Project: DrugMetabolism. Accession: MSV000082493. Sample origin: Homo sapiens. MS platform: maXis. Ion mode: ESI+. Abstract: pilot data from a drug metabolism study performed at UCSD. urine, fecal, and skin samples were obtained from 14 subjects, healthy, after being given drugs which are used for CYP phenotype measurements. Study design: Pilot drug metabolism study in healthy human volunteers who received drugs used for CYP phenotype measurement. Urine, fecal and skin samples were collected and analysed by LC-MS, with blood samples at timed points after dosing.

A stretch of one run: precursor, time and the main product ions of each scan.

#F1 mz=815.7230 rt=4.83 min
* 184.075:100
* 185.077:10
* 342.309:6
* 435.052:4
* 444.136:4
* 475.000:4
* 493.036:5
* 501.230:4
* 559.482:6
* 603.403:6
* 604.746:7
* 672.545:4
* 689.229:5
* 721.345:5
* 754.031:4
* 775.012:4
* 794.557:5
* 813.688:4

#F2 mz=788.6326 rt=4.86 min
* 124.999:5
* 184.073:100
* 210.812:4
* 309.169:6
* 321.239:6
* 454.806:4
* 471.157:5
* 499.683:4
* 566.847:4
* 614.554:4
* 643.518:4
* 648.828:4
* 677.029:5
* 694.987:6
* 717.975:4
* 744.568:4
* 786.298:6
* 786.689:5

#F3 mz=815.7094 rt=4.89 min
* 162.906:5
* 184.074:100
* 185.078:7
* 259.130:4
* 263.239:4
* 337.180:4
* 374.911:7
* 486.338:4
* 499.278:4
* 530.697:6
* 657.268:4
* 675.970:4
* 679.863:4
* 717.648:4
* 734.076:4
* 768.641:4
* 813.686:11
* 815.703:10

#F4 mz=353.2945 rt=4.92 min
* 75.026:27
* 85.102:17
* 95.012:17
* 99.060:22
* 147.083:22
* 159.116:19
* 163.118:17
* 164.124:19
* 187.027:25
* 263.244:17
* 274.980:20
* 289.892:23
* 313.288:28
* 314.286:19
* 321.256:17
* 331.302:100
* 332.308:47
* 336.294:19

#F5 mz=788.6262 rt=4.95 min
* 184.072:100
* 184.891:3
* 185.074:9
* 226.876:3
* 358.203:3
* 371.158:3
* 452.757:4
* 461.336:3
* 485.355:3
* 492.411:3
* 540.942:3
* 548.508:4
* 577.608:3
* 646.253:3
* 774.356:6
* 785.651:4
* 786.667:5
* 788.618:38

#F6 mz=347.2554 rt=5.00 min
* 154.026:13
* 178.783:9
* 215.890:11
* 242.890:5
* 263.087:11
* 297.917:7
* 301.115:8
* 311.836:8
* 327.258:10
* 345.239:13
* 345.274:12
* 347.256:100

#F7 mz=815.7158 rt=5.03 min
* 159.106:4
* 184.074:100
* 185.077:11
* 197.020:3
* 390.192:3
* 399.207:3
* 449.227:4
* 513.820:3
* 533.088:3
* 581.516:3
* 607.064:4
* 649.449:3
* 703.551:3
* 718.851:3
* 778.949:5
* 811.593:3
* 812.532:3
* 813.704:5

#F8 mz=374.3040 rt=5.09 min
* 171.002:11
* 186.893:7
* 205.079:11
* 255.209:8
* 265.846:10
* 312.326:6
* 331.297:8
* 333.137:13
* 355.273:7
* 357.287:22
* 374.307:100

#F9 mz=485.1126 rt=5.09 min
* 98.108:13
* 139.113:12
* 171.137:24
* 197.115:11
* 232.115:11
* 259.162:10
* 299.257:11
* 323.787:12
* 348.024:16
* 357.263:11
* 363.033:10
* 375.696:11
* 439.317:11
* 449.359:12
* 464.221:10
* 465.940:15
* 466.362:13
* 485.116:100

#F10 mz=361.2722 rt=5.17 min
* 79.020:6
* 95.085:7
* 162.907:10
* 165.085:8
* 167.994:7
* 185.887:8
* 218.178:7
* 219.065:9
* 253.140:7
* 273.182:7
* 287.137:4
* 305.241:4
* 315.226:7
* 320.941:6
* 333.273:3
* 341.255:5
* 358.109:5
* 361.274:100

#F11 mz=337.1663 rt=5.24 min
* 167.012:11
* 169.016:12
* 171.029:10
* 179.073:12
* 183.031:9
* 184.988:15
* 185.009:26
* 189.004:19
* 199.016:12
* 211.025:10
* 213.007:10
* 213.042:23
* 225.044:30
* 227.045:13
* 229.040:12
* 233.080:12
* 335.068:12
* 337.167:100

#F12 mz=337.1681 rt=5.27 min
* 170.997:6
* 171.988:8
* 176.989:8
* 181.055:9
* 181.126:6
* 185.012:14
* 189.007:17
* 191.006:6
* 199.001:19
* 201.007:10
* 213.028:6
* 227.043:8
* 239.059:8
* 240.057:7
* 333.131:7
* 335.164:12
* 335.296:9
* 337.168:100

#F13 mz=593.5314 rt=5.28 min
* 97.066:11
* 137.135:11
* 147.115:11
* 284.814:19
* 299.101:11
* 302.828:10
* 305.258:11
* 359.258:15
* 400.930:12
* 438.392:11
* 443.075:10
* 458.094:13
* 533.332:14
* 552.839:11
* 575.527:51
* 576.517:24
* 591.473:19
* 593.534:100

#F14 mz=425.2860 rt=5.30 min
* 111.115:8
* 149.132:4
* 179.181:5
* 184.059:6
* 185.011:4
* 245.223:6
* 258.790:5
* 284.821:5
* 285.815:5
* 315.273:6
* 332.155:6
* 359.293:6
* 361.810:5
* 382.231:4
* 387.327:6
* 408.376:4
* 423.194:4
* 425.288:100

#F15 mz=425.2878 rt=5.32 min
* 133.100:6
* 185.090:5
* 188.056:8
* 190.975:5
* 215.885:5
* 252.132:9
* 254.071:7
* 255.083:5
* 289.222:8
* 301.217:6
* 331.270:5
* 337.155:6
* 339.178:7
* 360.783:7
* 361.830:9
* 403.166:7
* 423.335:12
* 425.288:100

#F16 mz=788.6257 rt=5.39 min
* 86.090:1
* 131.916:1
* 166.064:2
* 184.074:100
* 185.080:3
* 186.083:3
* 435.218:1
* 527.951:1
* 587.575:2
* 600.987:1
* 623.447:1
* 634.016:1
* 785.645:5
* 786.608:6
* 786.655:4
* 786.991:1
* 788.618:51

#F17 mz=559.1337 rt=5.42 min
* 167.108:9
* 223.066:17
* 224.066:7
* 259.254:7
* 283.184:7
* 319.135:7
* 342.746:7
* 353.718:6
* 371.099:9
* 374.109:12
* 405.129:6
* 445.907:6
* 541.386:7
* 557.331:6
* 557.378:15
* 557.416:19
* 557.536:7
* 559.134:100

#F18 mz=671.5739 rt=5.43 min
* 165.166:3
* 215.181:1
* 221.221:2
* 303.230:9
* 304.231:2
* 305.235:1
* 339.234:2
* 369.351:3
* 382.956:1
* 410.773:1
* 462.872:2
* 513.346:1
* 515.390:1
* 564.052:1
* 604.019:1
* 630.278:1
* 645.576:1
* 671.574:100

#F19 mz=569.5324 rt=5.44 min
* 137.132:2
* 162.915:2
* 239.238:2
* 282.281:3
* 300.310:2
* 313.289:1
* 317.254:2
* 332.260:1
* 405.292:2
* 417.335:1
* 525.357:1
* 527.304:2
* 551.527:9
* 552.527:6
* 553.528:2
* 566.568:2
* 567.556:1
* 569.533:100

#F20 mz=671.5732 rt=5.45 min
* 82.947:3
* 227.952:3
* 280.092:3
* 283.260:4
* 291.300:2
* 299.048:3
* 303.229:8
* 304.232:3
* 354.801:3
* 369.322:3
* 369.349:2
* 413.728:3
* 534.035:2
* 585.524:3
* 598.565:3
* 614.844:3
* 668.392:2
* 671.574:100

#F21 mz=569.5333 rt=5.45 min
* 161.121:3
* 181.122:3
* 284.289:5
* 293.914:3
* 299.236:4
* 308.856:4
* 310.322:3
* 318.787:4
* 327.333:3
* 328.351:3
* 401.134:3
* 414.292:3
* 428.405:3
* 461.257:4
* 551.536:7
* 552.528:6
* 566.580:4
* 569.534:100

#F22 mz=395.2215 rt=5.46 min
* 170.999:30
* 173.010:24
* 199.021:18
* 203.021:28
* 217.050:26
* 313.175:46
* 314.166:22
* 315.167:35
* 331.175:80
* 333.170:30
* 349.037:18
* 349.186:100
* 350.190:22
* 351.183:40
* 354.204:21
* 367.199:94
* 369.197:28
* 372.202:30

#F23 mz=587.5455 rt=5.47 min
* 132.101:9
* 229.002:8
* 255.076:12
* 276.128:6
* 284.818:8
* 322.200:8
* 323.240:6
* 343.226:6
* 360.123:7
* 361.230:11
* 367.996:7
* 382.822:6
* 429.343:7
* 445.315:11
* 507.366:7
* 546.287:7
* 585.421:22
* 587.553:100

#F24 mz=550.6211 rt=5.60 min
* 119.086:63
* 137.069:100
* 215.118:61
* 250.992:59
* 255.100:78
* 295.266:87
* 299.809:54
* 317.874:54
* 319.269:76
* 333.141:67
* 338.978:54
* 340.776:70
* 372.074:57
* 384.246:61
* 435.829:80
* 483.374:70
* 510.297:63
* 531.391:59

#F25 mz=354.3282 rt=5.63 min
* 77.005:5
* 95.018:5
* 95.085:5
* 99.063:5
* 103.054:9
* 107.054:7
* 113.078:15
* 117.076:6
* 131.087:10
* 153.162:5
* 295.281:16
* 313.294:52
* 314.297:9
* 331.305:100
* 332.307:19
* 333.307:7
* 349.312:6
* 350.315:5

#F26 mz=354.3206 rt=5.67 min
* 77.003:11
* 83.085:8
* 89.042:9
* 95.016:16
* 100.066:10
* 111.067:15
* 113.078:14
* 117.075:16
* 117.966:8
* 129.075:9
* 139.872:9
* 161.107:9
* 235.206:9
* 285.272:11
* 313.296:45
* 331.305:100
* 332.296:25
* 354.317:31

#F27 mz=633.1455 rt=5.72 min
* 155.011:9
* 167.056:11
* 172.005:7
* 199.111:10
* 268.007:11
* 284.815:8
* 335.149:8
* 355.039:9
* 359.102:8
* 373.103:17
* 381.309:7
* 447.271:8
* 471.383:8
* 513.672:13
* 526.458:8
* 547.938:12
* 629.767:10
* 633.151:100

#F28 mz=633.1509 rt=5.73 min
* 223.064:4
* 271.118:3
* 297.085:3
* 299.064:3
* 301.055:3
* 355.066:3
* 357.066:6
* 358.057:3
* 361.027:5
* 371.103:7
* 372.100:5
* 373.093:6
* 374.075:3
* 374.106:3
* 398.718:3
* 449.121:3
* 631.456:3
* 633.152:100

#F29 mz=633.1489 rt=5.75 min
* 223.067:6
* 225.058:8
* 268.986:2
* 285.012:4
* 297.092:3
* 301.223:3
* 317.034:3
* 355.069:4
* 357.068:5
* 358.071:2
* 371.104:3
* 372.069:3
* 373.100:7
* 374.097:4
* 375.090:4
* 473.336:3
* 622.535:3
* 633.150:100

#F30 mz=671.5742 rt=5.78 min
* 161.130:5
* 260.241:5
* 274.250:4
* 303.231:20
* 385.782:4
* 387.204:4
* 486.101:4
* 604.605:4
* 605.188:4
* 624.062:4
* 632.112:4
* 632.167:10
* 633.161:9
* 635.399:5
* 653.135:6
* 654.132:4
* 669.334:4
* 671.576:100

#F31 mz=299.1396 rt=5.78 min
* 95.087:11
* 211.116:8
* 212.131:11
* 218.851:6
* 225.103:10
* 271.136:15
* 282.282:10
* 299.139:100

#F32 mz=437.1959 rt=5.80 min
* 109.064:9
* 123.043:10
* 149.134:12
* 167.970:11
* 196.008:13
* 196.802:7
* 216.119:8
* 230.201:8
* 230.997:11
* 283.078:10
* 293.146:9
* 353.021:10
* 377.223:10
* 390.978:10
* 424.779:9
* 434.315:8
* 435.208:14
* 437.191:100

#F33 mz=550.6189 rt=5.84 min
* 197.077:48
* 237.025:51
* 242.846:43
* 281.172:57
* 331.974:41
* 355.213:33
* 358.854:33
* 412.991:29
* 449.272:57
* 452.294:29
* 480.527:62
* 496.080:46
* 502.011:33
* 507.383:31
* 511.366:41
* 530.183:31
* 547.422:100
* 548.036:52

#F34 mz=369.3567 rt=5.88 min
* 81.069:30
* 123.120:19
* 133.092:19
* 136.128:22
* 137.132:32
* 147.117:100
* 160.117:32
* 161.132:61
* 173.977:29
* 179.183:23
* 203.191:20
* 215.176:30
* 243.217:34
* 257.229:29
* 259.241:30
* 262.266:20
* 273.252:24
* 342.825:25

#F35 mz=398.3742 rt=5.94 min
* 81.069:9
* 100.075:10
* 123.113:11
* 125.080:8
* 125.133:9
* 149.128:11
* 210.103:10
* 214.778:10
* 223.195:11
* 226.219:10
* 254.250:9
* 284.813:10
* 303.310:18
* 335.164:10
* 338.345:100
* 339.348:50
* 367.994:15
* 379.296:9

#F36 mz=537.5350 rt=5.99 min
* 261.810:3
* 281.297:38
* 282.281:85
* 283.281:24
* 284.284:4
* 299.306:35
* 300.312:8
* 311.292:3
* 361.197:3
* 377.190:3
* 378.352:3
* 395.970:2
* 497.296:3
* 506.180:3
* 534.259:4
* 534.396:3
* 535.367:7
* 537.540:100

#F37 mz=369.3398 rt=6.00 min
* 80.057:41
* 95.086:53
* 105.067:50
* 121.105:38
* 136.119:43
* 145.103:41
* 147.113:56
* 149.132:74
* 151.146:50
* 161.136:100
* 175.148:83
* 189.165:40
* 229.197:81
* 243.207:72
* 248.243:39
* 285.009:55
* 287.273:54
* 288.274:39

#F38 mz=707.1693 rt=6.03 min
* 223.060:3
* 225.062:7
* 226.041:4
* 281.052:4
* 355.067:10
* 356.064:4
* 357.064:6
* 358.067:5
* 372.114:5
* 373.097:3
* 375.091:3
* 415.029:3
* 429.090:3
* 431.087:6
* 447.118:4
* 501.674:3
* 638.754:3
* 707.166:100

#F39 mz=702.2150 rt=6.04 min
* 207.034:41
* 223.060:35
* 266.995:44
* 281.048:25
* 299.076:21
* 300.062:22
* 341.021:26
* 355.070:100
* 356.076:33
* 359.029:21
* 371.101:96
* 372.106:39
* 373.094:22
* 415.031:31
* 429.089:48
* 445.118:48
* 446.126:52
* 447.105:22

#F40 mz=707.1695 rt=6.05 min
* 223.063:3
* 299.063:2
* 337.207:1
* 355.066:6
* 356.079:1
* 357.069:4
* 358.069:2
* 359.036:2
* 371.105:4
* 372.105:5
* 373.100:5
* 374.097:4
* 429.086:1
* 431.087:4
* 432.085:1
* 433.088:1
* 447.120:4
* 707.169:100

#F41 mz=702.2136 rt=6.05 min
* 223.064:34
* 266.999:18
* 281.053:28
* 285.009:16
* 297.082:16
* 341.021:21
* 355.073:100
* 356.072:19
* 357.068:26
* 359.029:16
* 371.100:70
* 372.102:33
* 373.094:18
* 374.105:14
* 429.089:56
* 430.092:27
* 432.082:13
* 445.119:55

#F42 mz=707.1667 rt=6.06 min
* 223.064:4
* 225.063:6
* 284.814:3
* 297.079:3
* 302.068:2
* 335.224:3
* 355.068:4
* 356.074:5
* 358.069:3
* 372.101:7
* 373.102:6
* 374.096:2
* 422.244:2
* 431.091:3
* 446.130:2
* 447.119:3
* 448.114:4
* 707.168:100

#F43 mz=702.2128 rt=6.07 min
* 184.076:25
* 223.066:48
* 224.067:24
* 225.042:25
* 266.995:23
* 299.068:22
* 355.069:69
* 356.071:49
* 357.077:26
* 360.034:29
* 371.102:100
* 372.101:36
* 373.100:30
* 429.092:34
* 430.092:24
* 445.121:62
* 446.126:22
* 447.124:26

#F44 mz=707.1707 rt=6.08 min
* 75.043:4
* 267.019:4
* 283.050:4
* 298.100:4
* 314.181:4
* 355.076:4
* 356.070:4
* 357.068:8
* 371.094:8
* 373.100:10
* 431.081:5
* 446.124:11
* 448.134:5
* 606.545:4
* 704.466:4
* 704.614:4
* 705.281:4
* 707.173:100

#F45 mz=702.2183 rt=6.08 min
* 207.031:28
* 223.064:23
* 225.047:23
* 281.050:32
* 297.084:22
* 299.060:21
* 341.025:24
* 355.071:100
* 356.069:35
* 359.029:34
* 361.014:16
* 371.102:92
* 372.105:80
* 373.095:26
* 429.089:45
* 431.084:16
* 445.125:29
* 446.111:22

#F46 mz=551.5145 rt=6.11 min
* 182.897:37
* 203.053:46
* 254.245:45
* 256.129:42
* 279.227:37
* 281.292:86
* 282.279:65
* 295.275:82
* 296.260:95
* 297.248:38
* 298.346:100
* 299.306:78
* 300.305:37
* 314.285:33
* 407.314:35
* 548.048:40
* 548.650:45
* 551.512:80

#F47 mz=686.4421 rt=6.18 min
* 162.910:27
* 191.070:25
* 243.010:22
* 262.791:25
* 330.847:34
* 353.317:34
* 369.354:29
* 373.094:31
* 407.252:26
* 414.938:18
* 500.999:35
* 647.277:23
* 662.096:24
* 683.331:33
* 683.445:24
* 683.534:19
* 683.782:19
* 686.436:100

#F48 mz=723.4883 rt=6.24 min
* 154.004:4
* 383.173:4
* 386.760:4
* 439.206:5
* 463.278:4
* 495.278:12
* 520.048:3
* 551.329:19
* 552.332:10
* 607.386:28
* 608.391:15
* 663.459:16
* 664.461:14
* 665.479:5
* 685.438:100
* 686.437:37
* 687.442:5
* 703.451:4

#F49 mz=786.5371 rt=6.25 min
* 124.089:17
* 184.074:100
* 185.076:5
* 224.958:4
* 312.891:4
* 355.066:5
* 393.248:4
* 452.876:4
* 473.205:5
* 495.268:4
* 496.798:4
* 503.236:5
* 551.321:4
* 595.395:4
* 607.391:6
* 624.099:5
* 660.943:5
* 663.450:5

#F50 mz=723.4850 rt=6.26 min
* 383.140:3
* 439.206:3
* 440.209:2
* 495.272:10
* 496.250:2
* 551.330:15
* 552.342:4
* 607.392:9
* 608.396:6
* 609.393:3
* 663.318:2
* 663.456:44
* 664.463:16
* 665.464:10
* 685.353:3
* 685.435:100
* 686.443:31
* 687.442:9

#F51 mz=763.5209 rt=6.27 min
* 101.070:100
* 184.075:26
* 243.951:8
* 304.980:8
* 403.312:10
* 404.189:6
* 425.213:10
* 427.404:5
* 484.045:5
* 496.281:8
* 509.290:15
* 515.429:8
* 601.498:7
* 607.384:5
* 761.541:8
* 761.576:8

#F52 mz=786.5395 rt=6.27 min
* 124.087:40
* 184.073:100
* 385.148:6
* 451.131:6
* 492.954:8
* 495.269:9
* 496.266:7
* 551.327:11
* 607.373:6
* 607.415:9
* 608.397:6
* 663.445:14
* 664.456:13
* 680.314:9
* 782.559:6
* 783.138:6
* 783.639:8
* 784.474:6

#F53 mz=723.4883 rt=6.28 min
* 383.142:4
* 439.201:5
* 495.265:9
* 496.267:3
* 551.332:14
* 552.333:5
* 607.387:13
* 608.396:7
* 609.394:2
* 663.456:51
* 664.456:11
* 665.462:2
* 666.461:3
* 685.434:100
* 686.340:2
* 686.442:34
* 687.428:6
* 703.451:2

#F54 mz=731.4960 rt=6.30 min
* 184.071:7
* 193.078:7
* 247.168:7
* 270.314:8
* 339.127:7
* 393.219:4
* 447.381:6
* 654.980:4
* 664.445:4
* 686.341:11
* 686.439:42
* 686.489:9
* 687.446:100
* 688.445:39
* 689.480:7
* 704.420:4
* 716.737:8
* 729.619:7

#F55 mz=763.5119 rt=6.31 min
* 101.071:100
* 102.069:10
* 115.961:8
* 153.090:6
* 184.074:24
* 307.157:7
* 439.217:9
* 551.322:6
* 608.384:10
* 624.327:6
* 664.459:8
* 664.507:6
* 696.981:7
* 729.574:9
* 759.477:8
* 760.982:8
* 761.570:12
* 763.516:7

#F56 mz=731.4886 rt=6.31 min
* 88.051:4
* 182.974:6
* 184.075:3
* 231.976:5
* 475.386:4
* 489.331:3
* 519.261:3
* 663.459:5
* 684.846:4
* 685.453:12
* 686.437:37
* 687.443:100
* 688.451:18
* 689.458:4
* 699.518:4
* 714.527:3
* 727.447:4
* 728.453:3

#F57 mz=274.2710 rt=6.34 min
* 272.282:100

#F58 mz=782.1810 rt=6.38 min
* 124.087:45
* 125.089:16
* 184.072:100
* 185.079:17
* 193.036:15
* 284.047:16
* 301.056:17
* 312.192:18
* 362.029:43
* 372.074:20
* 375.091:17
* 416.014:18
* 437.033:19
* 446.115:15
* 507.103:23
* 607.392:35
* 663.456:77
* 782.173:58

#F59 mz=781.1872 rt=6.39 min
* 223.066:13
* 281.047:4
* 299.057:6
* 355.070:15
* 356.069:7
* 357.071:11
* 359.030:4
* 360.025:4
* 361.031:5
* 371.099:15
* 372.100:10
* 373.101:17
* 445.123:6
* 446.120:4
* 447.121:6
* 504.122:4
* 663.457:8
* 781.188:100

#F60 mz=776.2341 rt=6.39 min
* 207.028:16
* 223.066:36
* 281.051:20
* 297.085:33
* 299.062:36
* 300.066:21
* 355.072:86
* 356.069:21
* 357.067:20
* 359.028:19
* 371.098:100
* 372.100:34
* 373.100:20
* 389.115:15
* 429.089:32
* 430.092:15
* 445.117:33
* 446.120:18

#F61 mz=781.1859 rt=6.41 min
* 223.064:6
* 283.055:3
* 297.086:5
* 299.068:7
* 301.060:5
* 355.069:13
* 356.072:9
* 357.067:5
* 358.067:3
* 371.099:12
* 372.103:10
* 373.101:11
* 374.107:3
* 430.093:6
* 431.081:4
* 446.126:6
* 447.114:7
* 781.188:100

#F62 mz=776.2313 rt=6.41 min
* 223.064:54
* 281.056:30
* 285.010:24
* 297.084:26
* 299.063:60
* 341.018:23
* 355.069:100
* 356.073:34
* 357.071:15
* 359.030:20
* 371.101:81
* 372.100:40
* 373.106:34
* 429.086:28
* 430.093:19
* 445.122:55
* 446.117:17
* 503.109:14

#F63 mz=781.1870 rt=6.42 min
* 184.073:4
* 223.064:9
* 224.061:4
* 225.058:6
* 298.084:4
* 299.063:5
* 355.065:6
* 356.068:9
* 357.071:11
* 360.028:4
* 371.100:9
* 372.103:6
* 373.098:9
* 431.088:6
* 446.122:6
* 447.116:7
* 449.114:3
* 781.186:100

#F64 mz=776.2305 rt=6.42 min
* 223.066:27
* 267.001:21
* 281.050:27
* 285.009:29
* 299.061:37
* 341.017:20
* 355.070:60
* 356.071:21
* 357.059:17
* 359.027:18
* 371.102:100
* 372.103:49
* 429.090:37
* 430.092:26
* 431.092:20
* 445.117:35
* 446.122:17
* 503.116:18

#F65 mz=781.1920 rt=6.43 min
* 184.072:8
* 223.064:10
* 224.073:6
* 268.995:8
* 299.061:6
* 300.056:5
* 355.071:9
* 356.069:20
* 357.065:19
* 371.103:17
* 372.101:18
* 373.096:7
* 374.103:9
* 430.100:6
* 431.097:5
* 445.129:11
* 446.129:8
* 781.183:100

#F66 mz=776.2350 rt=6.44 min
* 223.061:33
* 281.053:19
* 285.015:29
* 297.083:18
* 299.062:30
* 300.063:20
* 341.021:18
* 355.070:71
* 356.068:38
* 360.034:27
* 371.106:100
* 372.102:53
* 373.101:28
* 429.097:48
* 431.086:20
* 445.122:22
* 446.115:22
* 519.134:25

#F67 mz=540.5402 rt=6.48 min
* 256.261:7
* 280.077:4
* 281.296:36
* 282.279:100
* 283.284:37
* 284.290:5
* 287.343:5
* 299.304:45
* 300.310:24
* 311.294:9
* 498.277:5
* 537.360:10
* 537.448:5
* 537.534:37
* 537.616:4
* 538.263:5
* 538.535:34
* 540.534:33

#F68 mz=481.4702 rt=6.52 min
* 97.098:11
* 186.184:12
* 197.199:11
* 225.235:20
* 226.218:76
* 227.214:24
* 243.247:23
* 254.254:13
* 281.298:11
* 282.280:44
* 283.284:16
* 284.271:10
* 287.206:11
* 299.304:40
* 300.306:10
* 394.948:11
* 413.205:10
* 481.476:100

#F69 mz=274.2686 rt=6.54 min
* 175.114:53
* 254.252:100

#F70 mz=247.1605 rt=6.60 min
* 124.087:100
* 125.088:16
* 148.085:9
* 165.113:6
* 189.113:9
* 206.138:4

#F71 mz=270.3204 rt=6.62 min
* 157.000:9
* 175.149:5
* 254.250:14
* 270.317:100

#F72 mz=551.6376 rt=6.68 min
* 122.031:8
* 170.918:9
* 282.276:5
* 287.005:10
* 293.167:6
* 362.000:9
* 389.105:8
* 392.223:4
* 457.438:5
* 487.169:7
* 511.373:9
* 535.517:9
* 548.425:5
* 549.496:4
* 551.634:100

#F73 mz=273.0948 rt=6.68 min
* 161.968:37
* 230.245:16
* 254.249:100
* 269.874:17
* 270.316:12
* 271.321:38

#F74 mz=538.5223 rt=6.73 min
* 116.059:10
* 256.263:16
* 281.295:65
* 282.278:68
* 283.284:17
* 284.290:9
* 299.304:100
* 300.307:22
* 318.793:8
* 363.182:9
* 363.805:9
* 370.965:8
* 383.094:7
* 489.804:9
* 495.965:10
* 535.544:9
* 536.486:14
* 538.528:16
